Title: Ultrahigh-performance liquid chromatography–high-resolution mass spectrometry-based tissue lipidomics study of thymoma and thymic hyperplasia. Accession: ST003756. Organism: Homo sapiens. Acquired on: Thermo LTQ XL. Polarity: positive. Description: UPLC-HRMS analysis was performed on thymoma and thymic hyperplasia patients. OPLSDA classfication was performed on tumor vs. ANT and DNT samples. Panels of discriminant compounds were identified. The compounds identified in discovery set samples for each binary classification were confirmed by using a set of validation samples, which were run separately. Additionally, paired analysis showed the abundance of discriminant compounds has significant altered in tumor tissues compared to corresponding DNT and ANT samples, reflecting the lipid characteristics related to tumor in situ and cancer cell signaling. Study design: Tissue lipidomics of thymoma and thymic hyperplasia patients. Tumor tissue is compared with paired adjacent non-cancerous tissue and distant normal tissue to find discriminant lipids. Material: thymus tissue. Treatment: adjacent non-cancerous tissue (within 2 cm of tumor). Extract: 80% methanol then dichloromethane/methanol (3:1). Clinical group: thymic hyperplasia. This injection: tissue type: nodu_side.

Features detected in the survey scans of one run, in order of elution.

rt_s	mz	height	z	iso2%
121	381.296	7.8e3	-	-
122	741.580	4.4e4	1	8
122	489.335	3.0e4	1	-
122	372.292	2.0e4	1	-
122	747.589	1.9e4	1	-
122	769.668	1.1e4	-	-
123	118.086	9.1e4	-	-
123	770.666	6.6e4	1	7
123	505.388	2.4e4	2	-
123	992.742	1.9e4	1	19
123	563.256	1.0e4	1	-
123	443.266	1.0e4	1	-
124	177.033	9.6e4	-	-
124	856.567	1.5e4	1	-
125	948.716	1.8e4	1	15
125	478.387	1.0e4	1	-
126	483.375	2.3e4	2	-
128	118.086	9.5e4	-	-
128	355.331	2.6e4	1	-
128	506.418	1.6e4	1	-
128	144.101	1.5e4	-	-
129	461.361	7.6e3	-	-
130	904.690	2.8e4	1	17
130	460.268	1.9e4	1	-
131	115.122	6.1e4	-	-
131	818.587	1.8e4	1	10
134	113.107	7.1e4	-	-
135	860.664	3.2e4	1	10
137	115.122	5.9e4	-	-
138	431.177	1.2e4	1	-
138	756.550	1.2e4	1	-
139	111.091	5.1e4	-	-
140	816.638	2.9e4	1	11
141	113.107	7.2e4	-	-
141	382.286	6.1e4	1	-
141	117.138	4.1e4	-	-
141	212.149	8.7e3	-	-
141	504.358	7.9e3	1	-
145	772.612	3.2e4	1	11
146	113.107	6.7e4	-	-
146	702.210	9.5e3	1	33
149	728.586	3.1e4	1	-
153	410.372	9.6e3	1	-
154	145.169	6.4e4	-	-
155	104.070	2.7e4	-	-
155	168.123	1.0e4	-	-
156	684.560	3.3e4	1	6
157	103.122	1.8e4	-	-
157	420.358	1.7e4	1	-
157	438.501	8.9e3	1	-
157	240.180	8.0e3	-	-
160	115.122	6.1e4	-	-
160	788.542	4.9e4	1	-
160	528.496	1.3e4	1	-
160	527.418	1.0e4	1	-
160	852.549	8.9e3	1	26
161	324.216	2.3e4	-	-
162	445.366	2.9e4	1	-
162	100.111	2.4e4	-	-
163	174.160	8.0e4	-	-
163	640.534	3.1e4	1	6
163	240.268	2.0e4	1	-
163	790.556	2.0e4	1	-
163	488.392	1.0e4	1	-
163	241.252	8.0e3	1	-
164	516.424	4.8e4	1	2
164	283.299	9.0e3	1	-
165	118.086	9.6e4	-	-
166	756.550	1.2e4	1	-
167	113.107	7.6e4	-	-
167	567.544	1.7e4	1	-
169	834.582	2.2e4	1	13
169	822.561	9.3e3	-	-
170	381.278	5.7e4	-	-
170	382.285	5.1e4	1	3
170	596.507	2.6e4	1	-
173	800.578	7.5e4	1	8
174	383.362	1.3e4	1	-
174	475.355	1.2e4	1	-
175	355.367	3.0e4	1	-
175	796.546	1.6e4	1	-
176	118.086	8.8e4	-	-
176	312.325	5.2e4	1	-
176	623.642	1.2e4	1	-
176	427.355	8.0e3	1	-
177	383.398	3.5e4	1	-
177	552.481	2.0e4	1	-
178	446.374	7.9e3	1	-
180	816.574	9.2e4	1	-
180	113.107	6.7e4	-	-
181	798.563	9.4e4	1	-
182	818.589	6.1e4	1	10
182	462.392	8.7e3	1	-
183	118.086	9.3e4	-	-
183	429.335	2.0e4	-	-
185	474.393	4.6e4	1	-
186	508.455	1.3e4	1	-
187	118.086	9.4e4	-	-
188	113.107	7.2e4	-	-
188	878.645	8.0e3	1	19
190	184.073	1.0e4	-	-
192	642.434	1.6e4	1	9
192	122.096	8.0e3	-	-
193	670.466	5.1e4	1	7
193	801.581	2.0e4	-	-
195	464.429	8.9e3	1	21
197	132.101	9.2e4	-	-
197	139.122	2.0e4	-	-
197	110.059	1.7e4	-	-
197	468.475	1.1e4	1	-
199	113.107	7.7e4	-	-
199	145.169	6.3e4	-	-
199	195.122	1.8e4	-	-
199	698.496	1.3e4	1	-
200	130.086	2.0e4	-	-
201	536.501	3.3e4	1	4
203	125.107	2.5e4	-	-
204	516.424	8.2e4	1	2
204	434.374	7.4e4	1	2
205	433.366	7.3e4	-	-
205	488.392	1.9e4	1	-
205	776.577	1.3e4	1	17
206	141.113	1.4e4	-	-
208	118.086	9.5e4	-	-
209	113.107	7.3e4	-	-
211	121.122	5.4e4	-	-
212	798.563	8.6e4	1	4
212	123.055	4.2e4	-	-
213	132.101	9.0e4	-	-
213	111.091	5.2e4	-	-
213	431.350	3.9e4	1	-
213	476.408	2.7e4	1	-
215	490.423	3.0e4	1	-
217	842.587	7.4e3	1	-
218	113.107	6.8e4	-	-
219	118.086	9.8e4	-	-
219	612.161	1.7e4	1	19
219	151.096	1.0e4	-	-
222	498.485	8.2e3	1	-
223	673.525	1.4e4	1	8
224	132.101	8.9e4	-	-
226	556.528	2.3e4	1	-
227	174.160	7.9e4	1	-
227	134.986	8.3e3	-	-
230	324.216	2.7e4	-	-
231	268.299	8.3e3	1	-
234	132.101	8.9e4	-	-
234	113.107	7.3e4	-	-
234	330.336	3.0e4	-	-
234	116.106	1.7e4	-	-
234	143.154	1.3e4	-	-
235	121.122	6.1e4	-	-
235	784.582	1.2e4	-	-
235	114.091	9.2e3	-	-
235	138.054	8.7e3	-	-
237	429.404	6.6e4	-	-
237	586.444	8.8e3	1	-
238	123.055	4.2e4	-	-
238	358.367	2.5e4	-	-
239	538.480	7.5e3	1	-
240	174.160	7.5e4	-	-
241	118.086	9.6e4	-	-
241	512.465	1.5e4	1	-
241	126.054	1.1e4	-	-
243	530.345	1.6e4	-	-
243	430.407	1.1e4	-	-
244	798.563	7.3e4	1	-
244	113.107	6.9e4	-	-
244	115.122	5.8e4	-	-
244	776.578	4.1e4	1	9
244	103.130	2.0e4	-	-
245	132.101	9.0e4	-	-
245	111.091	5.4e4	-	-
249	280.162	8.4e3	-	-
250	893.757	2.1e4	1	19
250	464.408	1.2e4	1	-
250	915.737	8.6e3	1	-
251	469.363	1.5e4	1	-
253	816.571	2.2e4	1	-
253	825.580	7.9e3	-	-
254	121.122	7.7e4	-	-
256	453.333	4.6e4	1	-
256	878.719	1.4e4	1	19
256	499.387	8.6e3	1	-
257	906.753	7.7e4	1	15
257	532.470	1.6e4	1	-
257	196.800	1.0e4	-	-
257	502.423	1.0e4	1	-
258	492.402	1.6e4	1	-
259	476.396	2.1e4	1	-
259	432.345	8.9e3	-	-
259	661.525	7.7e3	1	-
259	476.445	7.5e3	-	-
261	784.582	1.2e4	1	-
263	942.845	1.6e4	1	-
265	528.532	6.1e4	1	4
266	818.587	1.2e4	-	-
266	196.797	8.4e3	-	-
266	128.127	7.9e3	-	-
267	121.122	9.4e4	-	-
267	513.521	1.8e4	1	-
267	719.567	1.2e4	-	-
268	132.101	9.3e4	-	-
268	824.576	2.0e4	1	-
269	554.548	1.2e4	1	-
269	608.462	1.2e4	1	-
269	196.801	1.0e4	-	-
271	826.593	5.6e4	1	10
271	796.545	9.4e3	1	-
272	798.561	2.2e4	1	-
275	145.169	7.0e4	-	-
277	118.086	9.3e4	-	-
277	429.404	7.3e4	1	2
278	804.552	6.5e4	1	11
278	184.169	1.2e4	-	-
278	788.540	1.0e4	1	-
278	578.527	8.0e3	1	-
280	174.160	8.5e4	-	-
280	758.530	1.3e4	1	-
282	698.496	3.0e4	1	8
282	754.535	1.5e4	1	-
282	670.465	1.3e4	1	-
284	132.101	8.6e4	-	-
284	171.149	4.1e4	-	-
284	544.434	2.5e4	1	-
284	717.552	1.6e4	1	11
284	426.311	1.1e4	1	-
285	496.506	1.3e4	1	-
285	842.587	7.5e3	-	-
286	430.402	8.7e3	1	-
286	810.597	8.0e3	-	-
287	385.346	6.6e4	1	-
289	516.424	6.3e4	1	-
290	870.597	1.9e4	1	17
291	121.122	8.5e4	-	-
291	854.566	3.6e4	1	16
292	113.107	6.6e4	-	-
293	116.143	3.7e4	-	-
295	548.517	8.2e4	1	5
295	876.555	1.1e4	1	-
296	826.594	7.0e4	1	-
296	675.521	1.7e4	1	-
297	132.101	8.9e4	-	-
298	562.564	1.0e4	1	-
298	697.522	8.4e3	1	-
300	745.504	1.7e4	1	11
301	447.381	1.4e4	-	-
301	675.578	8.4e3	1	-
302	776.577	2.1e4	1	-
303	574.532	3.2e4	1	5
303	678.504	2.2e4	1	-
303	430.407	1.2e4	-	-
303	686.179	9.3e3	1	31
303	758.529	9.2e3	-	-
304	846.596	1.3e4	1	25
305	652.549	7.8e3	1	-
306	701.511	7.9e3	1	-
307	118.086	9.5e4	-	-
307	584.559	2.4e4	1	7
307	702.542	1.4e4	-	-
308	771.520	3.2e4	1	7
308	723.537	2.0e4	1	-
308	526.517	1.9e4	1	-
309	705.522	8.6e3	1	-
310	701.616	1.1e4	-	-
311	754.536	7.8e4	1	7
312	594.483	1.3e4	1	-
312	701.532	1.2e4	-	-
313	788.540	1.3e4	1	-
314	118.086	9.7e4	-	-
314	704.519	2.2e4	-	-
318	828.674	7.4e3	-	-
319	118.086	9.1e4	-	-
321	726.529	9.6e4	1	7
322	698.498	5.3e4	1	7
324	1153.718	9.2e4	1	14
324	369.351	4.9e4	1	-
324	946.634	1.5e4	1	20
324	1170.744	1.2e4	1	-
324	196.809	1.1e4	-	-
324	514.291	8.0e3	-	-
325	795.563	6.0e4	1	9
325	540.497	3.7e4	1	-
325	774.562	3.0e4	1	-
325	860.562	1.8e4	1	18
326	145.169	8.1e4	-	-
326	808.509	2.3e4	1	11
327	771.563	6.8e4	-	-
327	878.609	1.5e4	1	19
327	490.290	7.8e3	1	-
328	727.573	3.0e4	1	-
328	856.581	2.0e4	1	19
329	802.594	6.8e4	1	14
329	384.346	3.6e4	-	-
329	800.578	1.8e4	1	-
329	792.550	1.6e4	1	-
329	714.540	1.3e4	1	-
329	198.690	7.4e3	-	-
330	772.566	2.7e4	1	-
330	338.341	1.1e4	-	-
330	510.486	1.0e4	-	-
330	406.916	7.5e3	-	-
331	267.982	2.4e4	-	-
331	265.007	1.3e4	-	-
331	807.532	1.1e4	1	-
331	806.483	1.0e4	-	-
332	250.956	8.7e4	-	-
332	788.520	3.8e4	1	12
332	384.934	1.8e4	-	-
332	122.080	1.3e4	-	-
332	283.018	1.3e4	-	-
332	378.999	1.3e4	-	-
332	494.563	9.9e3	1	-
332	273.493	8.3e3	-	-
333	487.037	1.3e4	-	-
333	766.572	1.1e4	1	-
333	221.060	1.1e4	-	-
333	223.148	9.0e3	-	-
333	201.645	8.6e3	-	-
333	757.524	8.3e3	-	-
333	766.536	8.0e3	-	-
334	828.546	1.2e4	1	-
335	132.101	9.8e4	-	-
335	196.806	1.1e4	-	-
335	806.648	7.8e3	1	-
335	806.661	7.4e3	1	-
336	115.122	5.6e4	-	-
336	324.216	3.1e4	-	-
336	806.515	1.3e4	1	-
336	806.624	1.3e4	1	-
336	756.515	1.1e4	-	-
336	806.495	1.1e4	-	-
336	810.577	9.5e3	-	-
336	756.502	8.0e3	-	-
336	756.612	7.7e3	-	-
337	922.634	3.1e4	1	18
337	827.659	1.4e4	1	-
338	174.160	8.5e4	1	-
338	703.573	5.9e4	1	8
338	783.559	2.2e4	-	-
338	738.504	9.3e3	1	-
338	756.600	8.2e3	-	-
339	806.537	1.3e4	-	-
340	689.528	1.2e4	-	-
341	780.531	1.1e4	-	-
341	196.810	1.0e4	-	-
341	784.547	9.1e3	1	-
342	905.591	1.7e4	-	-
343	790.557	4.4e4	1	-
343	836.562	1.0e4	1	-
343	690.582	1.0e4	-	-
343	196.809	9.2e3	-	-
343	759.520	9.2e3	1	-
344	369.351	5.0e4	1	-
344	466.533	8.0e3	1	-
345	689.583	2.1e4	1	-
345	930.602	1.8e4	1	16
345	834.524	1.3e4	1	17
345	859.530	1.1e4	1	-
345	689.616	7.5e3	-	-
346	721.584	6.7e4	1	6
346	692.519	1.4e4	1	-
348	556.564	2.7e4	1	-
348	782.467	7.7e3	-	-
349	100.288	3.5e4	-	-
349	782.605	2.6e4	1	17
349	782.516	1.7e4	1	-
349	782.503	1.7e4	1	-
349	782.627	1.6e4	1	-
349	100.399	1.3e4	-	-
349	783.536	1.3e4	-	-
350	783.600	1.8e4	1	-
351	898.535	8.6e3	1	-
351	195.645	8.1e3	-	-
352	804.547	1.5e4	1	-
352	196.808	1.2e4	-	-
352	905.578	7.6e3	-	-
354	782.530	2.7e4	1	-
354	756.520	1.3e4	1	-
354	783.620	9.6e3	1	-
354	881.591	9.2e3	1	-
354	834.588	9.0e3	1	-
354	756.600	8.7e3	-	-
355	826.592	2.0e4	-	-
355	196.805	1.1e4	-	-
355	541.553	9.6e3	-	-
356	715.573	8.0e4	1	8
356	764.521	7.6e4	1	10
356	784.509	1.7e4	1	14
356	824.576	1.2e4	1	-
357	768.551	5.5e4	1	11
357	833.585	4.0e4	-	-
357	880.587	1.8e4	-	-
357	718.535	1.5e4	-	-
357	714.504	1.2e4	1	-
358	566.548	2.2e4	1	-
358	827.595	9.3e3	1	-
358	782.506	7.7e3	-	-
358	198.692	7.4e3	-	-
359	540.575	1.3e4	1	-
